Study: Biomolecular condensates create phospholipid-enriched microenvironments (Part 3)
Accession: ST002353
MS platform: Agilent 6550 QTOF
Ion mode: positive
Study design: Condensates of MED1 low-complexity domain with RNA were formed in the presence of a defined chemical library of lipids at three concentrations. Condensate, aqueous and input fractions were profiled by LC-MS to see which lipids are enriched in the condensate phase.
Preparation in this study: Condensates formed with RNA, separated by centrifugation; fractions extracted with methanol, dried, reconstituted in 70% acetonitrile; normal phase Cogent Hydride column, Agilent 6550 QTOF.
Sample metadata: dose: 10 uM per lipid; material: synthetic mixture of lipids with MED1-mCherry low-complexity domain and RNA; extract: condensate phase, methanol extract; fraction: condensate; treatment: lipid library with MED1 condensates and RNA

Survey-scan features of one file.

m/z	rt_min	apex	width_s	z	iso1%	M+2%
288.946	18.15	1.9e3	11	-	-	-
216.161	18.15	1.8e3	10	-	-	-
322.243	18.15	1.7e3	6	-	-	-
697.102	18.15	1.7e3	12	-	-	-
222.962	18.17	3.5e3	50	-	-	-
333.277	18.17	2.8e3	90	-	-	-
377.302	18.17	2.8e3	75	-	-	-
253.106	18.17	2.6e3	85	-	-	-
339.289	18.17	2.1e3	27	-	-	-
256.998	18.17	2.0e3	39	-	-	-
218.937	18.19	2.6e4	90	-	-	-
426.292	18.19	6.2e3	112	-	-	-
331.024	18.19	2.7e3	44	-	-	-
399.356	18.19	2.6e3	57	-	-	-
245.933	18.19	1.8e3	12	-	-	-
242.219	18.19	1.6e3	11	-	-	-
307.190	18.20	4.1e3	37	-	-	-
233.079	18.20	3.1e3	84	-	-	-
443.001	18.20	2.8e3	49	-	-	-
261.143	18.20	2.6e3	8	-	-	-
257.183	18.20	2.4e3	15	-	-	-
658.923	18.20	2.3e3	40	-	-	-
307.260	18.20	2.0e3	20	-	-	-
88.978	18.22	6.5e3	86	-	-	-
249.183	18.22	6.1e3	109	-	-	-
352.081	18.22	5.2e3	110	-	-	-
255.158	18.22	4.4e3	107	-	-	-
321.204	18.22	3.2e3	102	-	-	-
182.080	18.22	3.1e3	38	-	-	-
207.100	18.22	3.1e3	94	-	-	-
421.304	18.22	2.9e3	14	-	-	-
244.192	18.22	2.0e3	6	-	-	-
163.040	18.22	1.9e3	23	-	-	-
301.142	18.24	1.5e4	110	-	-	-
209.079	18.24	7.6e3	95	-	-	-
393.298	18.24	7.0e3	117	-	-	-
316.185	18.24	4.7e3	4	-	-	-
679.419	18.24	2.8e3	87	-	-	-
210.964	18.24	2.5e3	20	-	-	-
297.241	18.25	5.6e3	121	-	-	-
